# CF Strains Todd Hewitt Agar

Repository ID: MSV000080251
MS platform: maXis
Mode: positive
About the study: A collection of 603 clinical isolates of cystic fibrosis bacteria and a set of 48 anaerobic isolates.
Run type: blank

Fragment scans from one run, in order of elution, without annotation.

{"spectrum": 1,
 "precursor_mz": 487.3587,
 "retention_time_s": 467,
 "peak_list": [[487.3638, 100], [268.9682, 15], [130.9990, 15], [97.9473, 13], [152.8215, 13], [164.9219, 13], [304.0550, 13], [431.9295, 12], [189.0077, 12], [261.8980, 12], [269.9831, 11], [265.0862, 11], [417.8257, 10], [202.1052, 10], [336.8737, 10], [443.2446, 10], [387.2356, 10], [137.1415, 9], [188.0224, 7], [454.4136, 7], [272.0416, 6], [485.4752, 6], [371.1672, 4]]}

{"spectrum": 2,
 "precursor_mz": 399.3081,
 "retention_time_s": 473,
 "peak_list": [[399.3066, 100], [145.0608, 17], [239.1234, 15], [397.2829, 14], [191.0766, 14], [310.2037, 14], [388.3079, 14], [264.8530, 12], [275.9638, 11], [270.1103, 10], [380.3304, 10], [172.8212, 9], [267.0251, 8], [242.1331, 8], [321.3309, 8], [291.0554, 6]]}

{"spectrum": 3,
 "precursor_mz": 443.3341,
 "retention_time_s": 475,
 "peak_list": [[443.3318, 100], [134.9963, 11], [190.9556, 10], [267.0216, 9], [176.0610, 9], [115.0343, 9], [215.1801, 8], [245.0743, 7], [235.0186, 7], [244.1136, 7], [270.2473, 7], [321.2024, 7], [266.9794, 7], [164.9242, 6], [257.0048, 6], [177.0648, 6], [264.9467, 6], [166.0879, 5], [244.0267, 5], [307.2589, 5], [320.9709, 5], [438.0860, 5], [263.1635, 4], [307.0150, 4], [240.9033, 4]]}

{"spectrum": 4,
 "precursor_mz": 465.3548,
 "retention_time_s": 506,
 "peak_list": [[465.3546, 100], [339.2564, 10], [381.2961, 10], [150.9812, 10], [405.2910, 10], [176.0632, 9], [365.2046, 9], [405.0429, 9], [353.2148, 9], [421.1393, 8], [285.1234, 6], [272.1035, 6], [118.9974, 6], [164.9115, 6], [175.0391, 6], [297.2365, 6], [463.2916, 6], [305.1786, 6], [371.1513, 6], [355.2365, 6], [406.0277, 5], [421.2250, 4]]}

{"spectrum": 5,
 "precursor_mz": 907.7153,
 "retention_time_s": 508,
 "peak_list": [[465.3555, 100], [466.3583, 28], [606.5524, 15], [467.3653, 13], [731.8430, 11], [465.4468, 11], [313.2636, 10], [599.4886, 9], [204.0877, 9], [688.7473, 8], [372.9260, 8], [517.2940, 8], [744.9534, 8], [791.5132, 8], [130.9069, 7], [465.1667, 7], [498.3141, 7], [581.1926, 7], [175.0571, 7], [237.0522, 7], [302.8211, 7], [238.9506, 7], [642.0235, 7], [648.9531, 7], [709.1387, 7], [87.0424, 7], [467.1626, 7], [577.5129, 7], [204.1331, 6], [222.8790, 6], [539.3307, 6], [746.4082, 6], [348.9652, 6], [400.0962, 6], [563.9022, 6], [339.2960, 6]]}

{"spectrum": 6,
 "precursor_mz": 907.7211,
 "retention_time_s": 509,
 "peak_list": [[465.3532, 100], [466.3568, 32], [234.8963, 16], [327.2334, 13], [192.0365, 13], [606.5590, 13], [302.9215, 11], [314.9866, 11], [301.1181, 11], [219.2082, 10], [442.9629, 10], [329.1241, 10], [548.9531, 10], [248.1271, 10], [261.1738, 10], [603.5306, 10], [818.4333, 10], [540.6705, 9], [176.0607, 9], [633.0089, 9], [498.0169, 9], [522.6887, 9], [605.5479, 9], [265.2473, 9], [712.1225, 8], [275.1020, 8], [541.8499, 8], [734.3999, 8], [284.8310, 8], [327.8342, 8], [572.9645, 8], [575.4988, 8], [444.9189, 8], [732.0637, 8], [812.9147, 8], [437.1828, 8]]}

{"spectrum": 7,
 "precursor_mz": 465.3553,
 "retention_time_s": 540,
 "peak_list": [[465.3548, 100], [353.2268, 26], [354.2267, 10], [135.0012, 9], [84.0841, 9], [97.9158, 8], [183.0563, 8], [256.1105, 7], [149.0992, 7], [463.3104, 7], [262.8608, 7], [266.0841, 7], [393.2914, 6], [295.1397, 6], [235.2018, 6], [355.2478, 6], [104.9483, 6], [189.0077, 6], [458.9721, 6], [281.8938, 5], [129.1054, 5], [319.2535, 5], [341.3032, 5], [154.1070, 5], [284.8185, 5], [375.0070, 4], [179.0759, 4], [299.9198, 4], [358.3349, 4], [336.0496, 4], [381.3355, 4], [459.1041, 4], [205.0722, 3], [430.3445, 3]]}

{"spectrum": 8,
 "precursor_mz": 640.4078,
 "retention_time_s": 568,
 "peak_list": [[640.4060, 100], [475.2895, 43], [87.0421, 43], [176.0607, 43], [287.1876, 40], [99.0795, 38], [203.1258, 32], [251.2021, 31], [200.1202, 31], [342.0628, 31], [638.3466, 26], [316.7000, 25], [495.3496, 25], [145.0843, 24], [268.8173, 24], [215.1651, 23], [232.0954, 23], [188.1062, 22], [345.2356, 22], [133.0903, 21], [173.1632, 21], [292.8753, 21], [491.2654, 21], [204.1303, 21], [473.2665, 21], [185.8988, 20], [399.3370, 20], [637.5532, 20], [430.2975, 20], [261.1724, 19], [382.1537, 19], [638.4069, 19], [101.0941, 19], [452.8581, 18], [284.2574, 18], [369.8029, 18]]}

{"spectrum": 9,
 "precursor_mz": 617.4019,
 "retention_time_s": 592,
 "peak_list": [[617.4093, 100], [615.5770, 25], [284.8062, 22], [177.1211, 19], [206.1325, 19], [133.0930, 17], [407.3430, 17], [557.8821, 17], [297.2779, 17], [614.4130, 16], [189.1224, 16], [203.1238, 15], [297.3191, 15], [262.8252, 13], [233.1729, 13], [162.0496, 13], [99.0798, 12], [262.8510, 12], [615.3477, 12], [545.3832, 12], [575.3239, 12], [236.1600, 11], [309.2312, 10], [242.8483, 10], [273.2297, 10], [343.7643, 10], [599.6119, 10], [223.1497, 10], [268.8181, 10], [531.6269, 10], [532.9019, 10], [379.9506, 10], [519.7988, 10], [542.5271, 10], [615.4299, 10]]}

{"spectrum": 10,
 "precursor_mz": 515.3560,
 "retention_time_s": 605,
 "peak_list": [[513.4113, 100], [515.3557, 75], [283.2644, 31], [256.2595, 29], [512.5066, 26], [284.2644, 23], [513.5108, 21], [285.2608, 20], [97.0226, 19], [363.7910, 18], [350.9850, 17], [171.1004, 16], [111.0544, 16], [284.8077, 16], [162.0442, 16], [336.8218, 15], [182.8891, 15], [133.0813, 14], [228.1302, 14], [269.8551, 14], [190.9088, 14], [290.7735, 13], [499.3047, 13], [257.2617, 12], [102.0901, 12], [159.1120, 12], [313.2991, 12], [512.3931, 12], [512.9045, 12], [513.4576, 12], [379.2102, 12], [455.3283, 12], [228.2263, 12], [253.1439, 12], [342.7693, 12], [408.7920, 11]]}

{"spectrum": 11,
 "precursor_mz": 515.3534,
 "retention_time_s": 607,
 "peak_list": [[513.4111, 100], [515.3528, 67], [283.2618, 41], [284.2688, 30], [274.2755, 23], [333.1619, 23], [207.0839, 21], [259.1190, 21], [275.2838, 21], [473.8690, 21], [513.5057, 20], [512.4940, 19], [256.2672, 19], [323.9518, 19], [476.3128, 18], [147.0091, 18], [91.9945, 17], [457.3163, 17], [341.1228, 16], [426.7938, 16], [451.3543, 16], [283.7891, 16], [285.2746, 15], [319.7932, 15], [301.0876, 15], [318.7879, 15], [418.8783, 15], [115.0365, 15], [123.8383, 15], [192.9001, 15], [257.2657, 15], [357.9469, 15], [427.8073, 15], [88.0675, 15], [178.0344, 15], [336.8076, 15]]}

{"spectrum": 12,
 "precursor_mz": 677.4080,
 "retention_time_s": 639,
 "peak_list": [[677.4155, 100], [675.5188, 25], [282.0726, 21], [631.3982, 19], [118.0879, 18], [607.3889, 18], [383.9779, 17], [176.0648, 17], [227.8864, 17], [447.3156, 17], [549.4896, 17], [675.4146, 17], [336.8136, 16], [675.4510, 15], [357.0021, 15], [344.7694, 15], [585.5225, 15], [560.5451, 14], [199.1249, 14], [80.9489, 14], [592.4409, 14], [419.1982, 14], [437.4397, 13], [560.5781, 13], [632.4026, 13], [516.4254, 13], [135.0097, 13], [538.0148, 13], [106.9654, 13], [674.6698, 13], [284.8237, 12], [344.9839, 12], [175.0305, 12], [470.9894, 12], [232.0103, 12], [270.9985, 12]]}

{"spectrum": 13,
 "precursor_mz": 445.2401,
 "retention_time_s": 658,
 "peak_list": [[445.2415, 100], [176.0672, 40], [399.2314, 29], [341.1915, 26], [184.8869, 22], [181.9469, 19], [210.0467, 18], [430.7400, 18], [400.2284, 18], [82.9431, 15], [241.0022, 15], [265.1701, 14], [442.3573, 14], [203.0500, 13], [132.9852, 13], [371.1898, 13], [228.2056, 13], [163.0506, 12], [287.2490, 12], [283.1565, 12], [321.1955, 12], [144.9818, 11], [183.9582, 11], [388.2020, 11], [342.2179, 11], [295.1838, 10], [355.2403, 10], [135.0079, 10], [259.2471, 10], [119.0886, 10], [443.3409, 10], [442.7797, 9], [70.9630, 8], [443.2902, 8], [319.0400, 7], [184.9085, 7]]}

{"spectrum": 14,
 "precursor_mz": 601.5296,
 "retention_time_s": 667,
 "peak_list": [[226.9487, 100], [601.5272, 95], [176.0678, 56], [162.0497, 49], [357.3234, 42], [135.0041, 40], [106.9598, 39], [311.8379, 39], [163.0538, 38], [593.6206, 34], [473.1473, 34], [541.3383, 33], [558.4745, 33], [301.1295, 33], [290.8693, 32], [146.9081, 31], [203.1268, 31], [256.9034, 30], [132.1042, 29], [158.9871, 29], [351.0121, 29], [175.0379, 28], [407.4197, 28], [557.5024, 28], [178.1143, 26], [270.9771, 26], [560.3364, 26], [307.9569, 25], [599.2086, 25], [184.8872, 24], [408.9660, 24], [590.8340, 24], [268.8251, 23], [303.8263, 23], [436.3535, 23], [90.9745, 23]]}

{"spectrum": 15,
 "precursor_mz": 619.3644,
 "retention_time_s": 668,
 "peak_list": [[619.3665, 100], [617.3929, 35], [617.5887, 20], [86.0936, 18], [616.5770, 17], [162.0188, 15], [616.6194, 14], [312.2899, 14], [475.4664, 14], [158.9590, 14], [106.9635, 13], [157.0798, 13], [163.0008, 13], [228.1301, 13], [295.2311, 13], [124.0904, 13], [617.5101, 13], [573.3655, 12], [176.0627, 12], [242.8601, 12], [485.0157, 12], [570.3173, 12], [184.8890, 12], [341.2030, 12], [557.5054, 12], [141.0495, 11], [162.0517, 11], [277.1270, 11], [299.0107, 11], [490.9970, 11], [82.9466, 11], [374.9251, 11], [219.0082, 10], [300.9665, 10], [406.7566, 10], [135.0031, 10]]}

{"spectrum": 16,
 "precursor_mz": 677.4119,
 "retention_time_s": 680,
 "peak_list": [[677.4082, 100], [675.4222, 20], [675.5126, 18], [176.0647, 15], [133.0885, 14], [473.2769, 13], [216.9302, 12], [553.2484, 12], [484.8289, 12], [405.9483, 12], [338.0533, 11], [405.3357, 11], [631.4140, 11], [192.9997, 11], [366.8330, 11], [284.8152, 11], [394.9805, 11], [90.9792, 11], [135.0058, 11], [292.9308, 11], [353.9081, 11], [614.5908, 11], [482.5336, 10], [200.9538, 10], [352.7945, 10], [551.3141, 10], [551.3669, 10], [603.8403, 10], [242.9259, 10], [542.9304, 10], [596.9720, 10], [200.9736, 10], [373.1653, 10], [162.0446, 9], [204.9754, 9], [462.9286, 9]]}

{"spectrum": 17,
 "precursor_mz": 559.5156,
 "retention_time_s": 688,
 "peak_list": [[559.5167, 100], [176.0650, 22], [216.9226, 12], [513.3464, 11], [184.8912, 10], [218.9194, 9], [134.0165, 8], [223.8807, 8], [135.0000, 7], [489.3605, 7], [153.9786, 7], [287.9738, 6], [256.9062, 6], [329.2365, 6], [477.9499, 6], [90.9734, 6], [217.0887, 6], [178.8975, 6], [241.0361, 6], [355.9225, 6], [125.0847, 5], [489.9808, 5], [270.9799, 5], [517.3223, 5], [519.3499, 5], [557.4400, 5], [207.0953, 5], [336.2825, 5], [288.0851, 5], [515.4295, 5], [229.0923, 5], [515.3178, 5], [547.2507, 5], [268.8179, 5], [301.2119, 5], [513.4065, 5]]}

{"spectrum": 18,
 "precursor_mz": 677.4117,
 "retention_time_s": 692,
 "peak_list": [[677.4088, 100], [270.9813, 33], [176.0629, 26], [135.0263, 16], [675.4053, 14], [140.0691, 14], [134.9997, 13], [148.9361, 13], [226.9518, 13], [250.1512, 13], [286.0573, 12], [609.2196, 12], [161.0134, 11], [243.9427, 11], [624.2225, 11], [291.9885, 11], [607.3652, 11], [216.9146, 10], [364.3235, 10], [612.6494, 10], [236.9913, 10], [401.0955, 10], [328.9874, 10], [631.4155, 10], [93.0672, 10], [231.2486, 10], [305.8178, 10], [455.3667, 10], [525.5793, 10], [198.9491, 10], [334.8729, 10], [132.9851, 9], [256.9219, 9], [543.8607, 9], [158.9666, 9], [172.9830, 9]]}

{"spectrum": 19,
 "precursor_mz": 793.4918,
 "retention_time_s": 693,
 "peak_list": [[793.4925, 100], [135.0031, 30], [226.9500, 28], [791.5192, 28], [233.1842, 26], [158.0280, 24], [159.8374, 23], [244.2873, 23], [437.9191, 22], [666.9380, 22], [389.0910, 21], [505.8245, 20], [791.0273, 20], [134.0163, 20], [189.0728, 20], [216.9209, 20], [227.9479, 20], [663.4669, 19], [90.9885, 19], [186.1239, 19], [217.7567, 19], [260.9427, 19], [294.9818, 19], [296.9038, 19], [409.0371, 19], [380.9464, 18], [463.9245, 18], [315.0115, 18], [737.3015, 18], [158.9590, 17], [710.3785, 17], [206.1406, 17], [608.4049, 17], [176.0701, 16], [453.2224, 16], [551.3344, 16]]}

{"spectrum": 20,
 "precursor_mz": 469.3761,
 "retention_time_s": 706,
 "peak_list": [[135.0014, 100], [469.3778, 75], [467.2371, 65], [175.0304, 45], [176.0618, 42], [341.1689, 38], [148.9309, 37], [143.8654, 37], [296.8892, 37], [140.9570, 33], [242.9709, 33], [434.1858, 33], [162.9915, 32], [429.3022, 32], [287.1783, 30], [284.8134, 30], [184.8806, 29], [395.7569, 28], [212.9977, 27], [227.1966, 27], [405.1292, 27], [242.9492, 25], [218.0906, 25], [424.4567, 24], [353.0912, 23], [394.0898, 23], [427.2627, 23], [383.2923, 19], [200.8737, 15], [293.0754, 15]]}

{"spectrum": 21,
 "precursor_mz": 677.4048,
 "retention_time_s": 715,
 "peak_list": [[677.4124, 100], [176.0665, 21], [210.0942, 17], [405.9489, 17], [115.0783, 15], [269.9940, 14], [135.0019, 14], [340.0271, 14], [268.9627, 13], [270.9858, 13], [334.9763, 13], [427.1877, 13], [200.9521, 12], [337.9628, 12], [664.4211, 12], [233.1768, 12], [450.0387, 12], [339.1955, 11], [396.7730, 11], [675.4279, 11], [230.0395, 11], [460.8655, 11], [675.5024, 11], [158.9656, 11], [163.0038, 11], [170.9720, 11], [632.4106, 11], [156.9867, 10], [252.8818, 10], [415.1932, 10], [666.5544, 10], [252.2765, 10], [551.4917, 10], [607.3946, 10], [322.1880, 10], [356.3740, 10]]}

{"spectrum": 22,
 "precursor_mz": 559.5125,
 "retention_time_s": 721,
 "peak_list": [[559.5162, 100], [135.0070, 24], [90.9766, 12], [457.2782, 12], [368.0609, 12], [556.2640, 11], [299.1433, 11], [272.3018, 11], [349.1133, 10], [537.3357, 10], [95.0777, 10], [306.2960, 10], [515.3148, 10], [158.9624, 9], [162.0512, 9], [175.0341, 9], [58.9479, 9], [176.0653, 9], [544.4325, 9], [556.3484, 9], [513.3926, 9], [171.1098, 9], [177.0452, 8], [163.0521, 8], [424.9679, 8], [111.0035, 8], [112.0637, 8], [158.0147, 8], [81.0095, 8], [273.2178, 8], [161.0175, 8], [356.0627, 8], [470.3282, 8], [225.9602, 8], [390.0974, 8], [228.1980, 7]]}

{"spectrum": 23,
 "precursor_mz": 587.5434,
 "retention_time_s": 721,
 "peak_list": [[587.5443, 100], [217.9433, 12], [170.1672, 12], [132.9873, 10], [206.8937, 10], [158.9632, 10], [459.3251, 9], [175.0301, 9], [517.9882, 9], [355.7327, 9], [357.9182, 9], [217.9228, 8], [336.9002, 8], [450.9882, 8], [136.1691, 8], [182.9822, 8], [158.0147, 8], [360.8917, 8], [298.0234, 8], [395.4002, 8], [246.0354, 8], [312.0319, 7], [169.0074, 7], [362.1996, 7], [268.8063, 7], [216.9159, 7], [295.0930, 7], [350.8937, 7], [314.9322, 7], [162.0484, 7], [585.4631, 7], [134.9978, 6], [177.0685, 6], [218.9158, 6], [332.9746, 6], [556.5547, 6]]}

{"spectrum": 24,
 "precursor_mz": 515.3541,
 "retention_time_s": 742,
 "peak_list": [[515.3536, 100], [176.0656, 30], [184.8865, 23], [175.0295, 22], [284.2640, 20], [226.9512, 19], [162.0495, 18], [256.2602, 18], [273.8767, 14], [475.1932, 14], [245.0086, 13], [177.0687, 13], [252.9571, 12], [389.2281, 11], [244.0643, 11], [308.8425, 11], [257.2594, 11], [283.2655, 11], [288.3006, 11], [486.0143, 11], [158.9729, 11], [233.0839, 10], [244.1288, 10], [323.9655, 10], [252.8812, 10], [451.2226, 10], [471.3606, 10], [210.0434, 10], [135.0030, 9], [501.2385, 9], [246.0241, 9], [512.5040, 9], [469.3069, 9], [182.9642, 9], [318.9967, 9], [78.9299, 8]]}

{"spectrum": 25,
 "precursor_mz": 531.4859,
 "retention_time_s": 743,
 "peak_list": [[531.4861, 100], [135.0019, 22], [176.0678, 16], [226.9487, 15], [90.9760, 15], [184.9001, 15], [284.9687, 15], [395.6988, 14], [322.2503, 14], [401.9157, 13], [501.1407, 13], [132.9827, 13], [381.7926, 12], [159.9707, 12], [525.3008, 12], [337.3180, 12], [529.3546, 12], [250.9408, 12], [304.8796, 12], [174.0487, 11], [364.1639, 11], [529.4598, 11], [205.1257, 11], [416.9919, 11], [158.9638, 11], [528.3553, 10], [487.3156, 10], [134.0191, 10], [388.9812, 10], [315.3185, 10], [209.0133, 9], [445.2336, 9], [218.9169, 9], [290.0992, 9], [256.9121, 9], [278.9800, 9]]}

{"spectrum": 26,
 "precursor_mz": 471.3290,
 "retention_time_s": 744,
 "peak_list": [[471.3302, 100], [176.0633, 38], [184.8897, 19], [448.9757, 15], [135.0057, 15], [177.0650, 15], [415.2856, 15], [304.9741, 14], [299.0905, 14], [326.9933, 13], [200.9537, 13], [347.1971, 13], [280.9764, 13], [90.9811, 13], [198.9943, 13], [130.1646, 12], [469.3917, 12], [176.0902, 12], [254.1892, 12], [341.2038, 12], [446.2797, 12], [216.9190, 11], [242.8607, 11], [427.2691, 11], [162.0470, 11], [236.9182, 11], [174.0360, 10], [247.0923, 10], [400.9806, 10], [417.0050, 10], [230.8682, 9], [343.2227, 9], [445.3269, 9], [310.8519, 9], [413.1452, 9], [405.2594, 9]]}

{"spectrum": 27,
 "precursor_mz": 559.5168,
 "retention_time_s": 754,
 "peak_list": [[559.5154, 100], [515.3112, 16], [557.4437, 14], [226.9505, 14], [216.9238, 13], [176.0690, 13], [269.1375, 11], [323.1688, 11], [543.0503, 11], [546.7441, 11], [516.5767, 10], [135.0035, 10], [280.9664, 10], [309.9937, 10], [516.3256, 10], [158.9818, 10], [305.8912, 10], [337.2055, 10], [497.1046, 9], [218.9220, 9], [219.0880, 9], [298.0331, 9], [90.9713, 9], [149.9742, 9], [65.9618, 9], [157.1349, 9], [503.7797, 9], [402.0959, 8], [513.3421, 8], [356.9623, 8], [556.5446, 8], [284.2951, 8], [557.4923, 8], [217.2206, 7], [162.0459, 7], [204.0513, 7]]}

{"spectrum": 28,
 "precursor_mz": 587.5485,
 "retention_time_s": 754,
 "peak_list": [[587.5467, 100], [459.3351, 13], [176.0724, 12], [324.8972, 10], [511.3262, 10], [238.9051, 9], [135.0038, 9], [585.4318, 9], [137.9855, 9], [120.9856, 9], [238.0762, 9], [223.9552, 9], [226.9490, 8], [561.7860, 8], [158.9593, 8], [244.9780, 8], [132.9875, 8], [199.1373, 8], [380.7841, 8], [547.4416, 8], [286.9829, 7], [329.3557, 7], [353.2573, 7], [505.1147, 7], [90.9773, 7], [120.0037, 7], [460.3441, 7], [125.0914, 7], [256.9158, 7], [383.1082, 7], [312.0446, 7], [252.8817, 7], [298.9666, 7], [335.9983, 7], [218.9321, 7], [295.1804, 7]]}

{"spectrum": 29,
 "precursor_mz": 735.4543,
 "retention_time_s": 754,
 "peak_list": [[735.4435, 100], [226.9508, 29], [270.9819, 27], [181.0284, 17], [356.0652, 16], [189.0786, 15], [242.2909, 14], [549.9935, 14], [363.9181, 13], [503.9984, 13], [262.9380, 13], [732.6786, 13], [733.5129, 13], [312.0552, 13], [268.8539, 13], [158.9620, 12], [256.9126, 12], [256.9540, 12], [700.4693, 12], [219.1910, 12], [565.4814, 12], [202.9991, 12], [262.1681, 12], [296.2949, 12], [315.0049, 12], [294.9291, 11], [162.0495, 11], [216.9214, 11], [423.2596, 11], [496.2761, 11], [294.2863, 11], [392.8771, 11], [532.8008, 11], [292.9747, 10], [338.8722, 10], [344.9558, 10]]}

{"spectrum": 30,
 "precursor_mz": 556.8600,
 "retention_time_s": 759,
 "peak_list": [[226.9493, 100], [135.0023, 57], [554.3770, 55], [176.0692, 44], [145.0992, 28], [553.8513, 27], [130.9688, 27], [162.0548, 26], [216.9454, 26], [554.4165, 26], [555.2784, 26], [125.0893, 25], [319.2036, 25], [221.1498, 24], [260.9626, 24], [554.2801, 24], [286.9528, 24], [414.9252, 23], [87.0445, 23], [352.8962, 23], [547.4187, 23], [161.0793, 22], [184.9817, 22], [458.1248, 22], [555.3517, 22], [216.9226, 21], [476.0010, 20], [218.9176, 20], [500.8261, 20], [294.9382, 19], [383.3178, 19], [400.2247, 19], [357.9473, 18], [288.0854, 18], [310.1304, 18], [355.0421, 18]]}
